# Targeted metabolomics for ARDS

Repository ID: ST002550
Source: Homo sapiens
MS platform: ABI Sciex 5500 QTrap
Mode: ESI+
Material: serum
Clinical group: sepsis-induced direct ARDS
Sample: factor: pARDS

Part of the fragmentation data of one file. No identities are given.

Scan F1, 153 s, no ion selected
732.30; 60 | 758.50; 60 | 758.70; 40 | 759.30; 60 | 759.90; 40 |
760.30; 60 | 760.50; 80 | 760.80; 100 | 786.70; 60 | 813.70; 60

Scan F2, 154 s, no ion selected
704.40; 50 | 734.10; 33 | 757.70; 33 | 758.30; 33 | 758.53; 33 |
758.80; 100 | 760.65; 33 | 760.86; 100 | 787.60; 50 | 788.50; 67

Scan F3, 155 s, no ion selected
734.70; 50 | 758.90; 100 | 759.60; 75 | 760.57; 50 | 760.90; 75 |
762.90; 50 | 780.60; 75 | 782.20; 75 | 785.90; 75 | 810.70; 50

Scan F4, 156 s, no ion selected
758.46; 43 | 760.80; 100 | 786.50; 43 | 786.70; 43 | 787.80; 43 |
792.30; 29 | 808.60; 29 | 810.60; 71 | 811.80; 29 | 890.10; 29

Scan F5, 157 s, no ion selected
704.60; 33 | 718.80; 33 | 758.20; 33 | 758.40; 33 | 758.60; 50 |
759.60; 33 | 760.70; 100 | 782.30; 33 | 782.60; 33 | 786.70; 67

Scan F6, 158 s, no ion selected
748.50; 50 | 758.45; 50 | 758.53; 100 | 759.40; 50 | 760.20; 25 |
760.50; 50 | 782.80; 50 | 786.00; 50 | 806.20; 100 | 811.40; 50

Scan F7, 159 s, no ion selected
732.90; 60 | 757.80; 20 | 758.50; 20 | 758.85; 40 | 760.10; 20 |
761.40; 100 | 761.80; 40 | 812.30; 40 | 813.60; 40 | 851.60; 40

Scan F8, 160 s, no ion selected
703.10; 75 | 703.70; 50 | 731.30; 50 | 732.60; 50 | 733.60; 75 |
756.30; 50 | 758.60; 100 | 784.70; 75 | 794.40; 75 | 802.60; 75

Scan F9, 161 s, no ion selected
732.30; 20 | 734.70; 40 | 758.26; 100 | 759.80; 40 | 760.65; 40 |
761.60; 20 | 763.80; 60 | 788.80; 60 | 806.80; 40 | 815.70; 40

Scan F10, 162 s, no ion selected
732.50; 67 | 758.43; 67 | 759.30; 67 | 760.65; 67 | 761.30; 67 |
761.90; 100 | 780.50; 67 | 783.90; 67 | 784.90; 67 | 787.30; 67

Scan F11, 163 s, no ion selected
652.40; 40 | 703.40; 40 | 758.80; 40 | 759.00; 40 | 759.70; 40 |
760.20; 60 | 760.60; 100 | 783.70; 60 | 785.30; 40 | 812.70; 60

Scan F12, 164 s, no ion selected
758.50; 22 | 758.90; 100 | 759.50; 22 | 760.46; 33 | 764.00; 22 |
768.50; 22 | 784.70; 33 | 786.40; 22 | 786.80; 22 | 837.70; 33
